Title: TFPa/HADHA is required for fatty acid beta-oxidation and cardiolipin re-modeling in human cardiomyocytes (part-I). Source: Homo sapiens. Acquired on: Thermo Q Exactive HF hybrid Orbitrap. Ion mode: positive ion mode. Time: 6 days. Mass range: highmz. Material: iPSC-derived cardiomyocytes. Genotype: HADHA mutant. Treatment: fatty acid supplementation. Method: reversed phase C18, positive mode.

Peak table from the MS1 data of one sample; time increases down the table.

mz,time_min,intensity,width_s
1808.5907,11.08,4.1e4,3
1777.5757,11.08,3.8e4,3
1804.5996,11.08,3.7e4,2
1834.6000,11.08,3.4e4,3
1692.5241,11.09,3.5e5,3
1274.0499,11.09,1.4e5,6
1778.5811,11.09,8.6e4,7
1816.6421,11.09,4.3e4,2
1734.5128,11.09,3.7e4,4
1687.5700,11.09,1.5e5,3
1863.4684,11.09,4.7e4,4
1860.4674,11.09,3.8e4,4
1886.4836,11.10,6.0e4,5
1939.5244,11.10,3.4e4,5
1744.8302,11.10,3.9e4,3
1812.5583,11.10,9.8e4,5
1802.4958,11.10,9.0e4,3
1760.5303,11.10,8.8e4,5
1745.6860,11.10,6.7e4,2
1912.5054,11.10,5.6e4,5
1735.5130,11.10,5.1e4,4
1789.5453,11.10,4.4e4,4
1772.8533,11.10,3.7e4,3
1831.5269,11.11,1.1e5,3
1862.4755,11.11,5.4e4,4
1855.5462,11.12,1.6e5,5
1828.5224,11.12,1.4e5,4
1786.5425,11.12,1.0e5,5
1887.4928,11.12,8.7e4,5
1882.5707,11.12,7.3e4,4
1915.5080,11.12,7.1e4,5
1827.6191,11.12,5.0e4,5
1973.4684,11.12,5.0e4,5
1746.7736,11.12,4.6e4,2
1838.5716,11.12,4.6e4,5
1797.8719,11.12,3.7e4,3
1796.8061,11.12,4.0e4,3
1815.5624,11.12,3.7e4,3
1830.5276,11.13,1.8e5,4
1795.6539,11.13,1.5e5,2
1843.6618,11.13,1.1e5,5
1788.5513,11.13,9.9e4,5
1854.5447,11.13,9.5e4,5
1914.5071,11.13,8.4e4,5
1814.5664,11.13,7.8e4,5
1972.4624,11.13,5.6e4,5
1797.8089,11.13,5.5e4,3
1974.4635,11.13,5.4e4,5
1940.5268,11.13,5.2e4,4
1832.5258,11.13,5.1e4,4
1770.8497,11.13,5.1e4,3
1880.5662,11.13,4.7e4,4
1840.5793,11.13,4.4e4,5
1781.5909,11.13,3.4e4,6
1796.8683,11.13,3.3e4,3
1755.5724,11.13,5.0e4,6
1676.5224,11.13,3.7e4,3
1848.6165,11.15,3.1e5,6
1726.5462,11.15,1.8e5,3
1300.0651,11.15,1.4e5,7
1700.5308,11.15,1.3e5,3
1779.5852,11.15,9.4e4,7
1874.6326,11.15,8.3e4,7
1674.5130,11.15,5.8e4,2
1752.5618,11.15,1.3e5,5
1804.5975,11.17,3.7e4,3
1562.4050,11.17,4.3e4,5
1614.4376,11.19,9.8e4,4
1588.4215,11.19,8.5e4,5
1355.2419,11.19,3.6e4,3
1406.2701,11.20,2.0e5,3
1642.4597,11.20,3.8e4,5
1354.2391,11.20,3.4e4,3
1401.3148,11.21,7.9e4,3
1640.4535,11.21,5.3e4,4
1328.2226,11.21,4.8e4,4
1375.2997,11.22,1.8e5,3
1410.3016,11.22,4.9e4,4
1520.3956,11.23,1.5e5,4
1702.5490,11.24,4.3e4,4
1666.4676,11.24,3.8e4,5
1521.3993,11.24,1.8e5,4
1572.4283,11.24,1.1e5,4
1730.5706,11.24,6.7e4,4
1876.6443,11.24,5.6e4,9
1646.4493,11.25,6.1e4,4
1546.4114,11.25,2.1e5,4
1728.5637,11.25,8.6e4,4
1667.4718,11.25,4.7e4,5
1755.5833,11.26,2.1e5,4
1901.6576,11.26,7.8e4,4
1809.6217,11.26,5.2e4,4
1655.5828,11.26,4.7e4,3
1660.5380,11.27,2.5e5,3
1754.5801,11.27,1.7e5,4
1806.6117,11.27,1.5e5,4
1756.5869,11.27,1.3e5,4
1900.6534,11.27,6.1e4,4
1902.6609,11.27,5.6e4,4
1656.5861,11.27,4.8e4,3
1681.5992,11.27,3.3e4,3
1780.5960,11.27,2.2e5,4
1686.5538,11.27,2.0e5,3
1634.5226,11.27,1.5e5,3
1712.5694,11.27,8.2e4,4
1232.0417,11.27,6.2e4,4
1832.6278,11.27,4.8e4,4
1258.0576,11.27,3.4e4,5
1608.5063,11.27,3.3e4,3
1852.6535,11.46,2.2e5,4
1302.0838,11.46,1.1e5,4
1878.6693,11.46,9.2e4,4
1721.4704,11.46,7.8e4,4
1276.0679,11.46,6.6e4,4
1328.0998,11.46,6.5e4,5
1804.6360,11.46,5.6e4,4
1830.6516,11.46,5.0e4,4
1720.4693,11.46,4.6e4,4
1847.6985,11.46,4.1e4,4
1774.6070,11.47,2.8e5,3
1829.6481,11.47,1.4e5,4
1303.0873,11.47,9.2e4,5
1795.6682,11.47,8.4e4,3
1821.6836,11.47,7.7e4,3
1748.5927,11.47,7.4e4,3
1769.6519,11.47,6.2e4,3
1848.7028,11.47,5.8e4,3
1823.6906,11.48,6.7e4,3
1905.6886,11.48,3.6e4,4
1645.4886,11.48,1.5e5,4
1618.4698,11.49,3.0e5,4
1592.4540,11.49,2.2e5,3
1644.4851,11.49,1.3e5,4
1670.5002,11.50,4.1e4,5
1574.4441,11.54,4.7e4,3
1548.4241,11.55,4.0e4,3
1610.1971,11.55,4.4e4,1
1500.2921,11.55,3.5e4,1
1523.2911,11.55,3.4e4,1
1579.2349,11.55,3.3e4,1
1521.2908,11.56,9.1e4,2
1558.2606,11.56,4.8e4,1
1437.1025,11.57,2.1e5,2
1504.2997,11.57,1.3e5,1
1556.2507,11.57,4.0e4,2
1442.3289,11.57,1.2e5,1
1446.3499,11.57,4.4e4,2
1459.3901,11.57,3.9e4,2
1879.7084,11.59,1.8e5,2
1417.6143,11.59,1.3e5,1
1787.6418,11.60,1.3e5,1
1452.2911,11.60,3.0e5,6
1436.1021,11.60,2.5e5,6
1430.3704,11.60,1.6e5,4
1432.6338,11.60,3.2e5,1
1877.7030,11.60,2.5e5,1
1442.3273,11.60,1.4e5,1
1571.5020,11.62,1.2e5,4
1788.1515,11.62,1.0e5,1
1787.1318,11.62,4.9e4,1
1877.7028,11.63,1.7e5,2
1797.4804,11.63,1.5e5,2
1545.4802,11.63,1.3e5,3
1550.4408,11.63,3.0e5,4
1431.0904,11.63,2.4e5,2
1547.4932,11.63,1.2e5,3
1795.4872,11.64,1.4e5,2
1499.2893,11.64,9.5e4,2
1367.5132,11.64,4.3e4,2
1576.4582,11.64,3.4e5,4
1551.4382,11.64,2.8e5,3
1436.1440,11.64,1.7e5,2
1546.4895,11.64,1.6e5,3
1798.4836,11.64,1.3e5,2
1504.3005,11.64,1.1e5,3
1794.4886,11.64,7.1e4,2
1496.2759,11.65,3.4e5,3
1454.2917,11.65,2.1e5,4
1405.3398,11.65,1.6e5,4
1572.5059,11.65,1.2e5,3
1521.2925,11.65,8.1e4,3
1368.4458,11.65,6.4e4,1
1579.4651,11.66,8.7e4,1
1407.3561,11.66,7.1e4,3
1553.4533,11.66,6.1e4,3
1523.3000,11.66,5.2e4,1
1612.1930,11.66,5.0e4,2
1610.1936,11.66,4.2e4,1
1602.4659,11.67,4.9e4,1
1614.1933,11.67,4.5e4,1
1421.3535,11.67,4.4e4,1
1556.2416,11.67,4.1e4,1
1604.4733,11.67,3.7e4,1
1410.3041,11.68,6.8e4,2
1450.3318,11.75,2.0e5,4
1445.3766,11.75,7.0e4,4
1453.3512,11.76,5.8e4,4
1441.3466,11.78,8.2e4,4
1869.5111,11.79,4.4e4,3
1212.9923,11.86,4.6e4,3
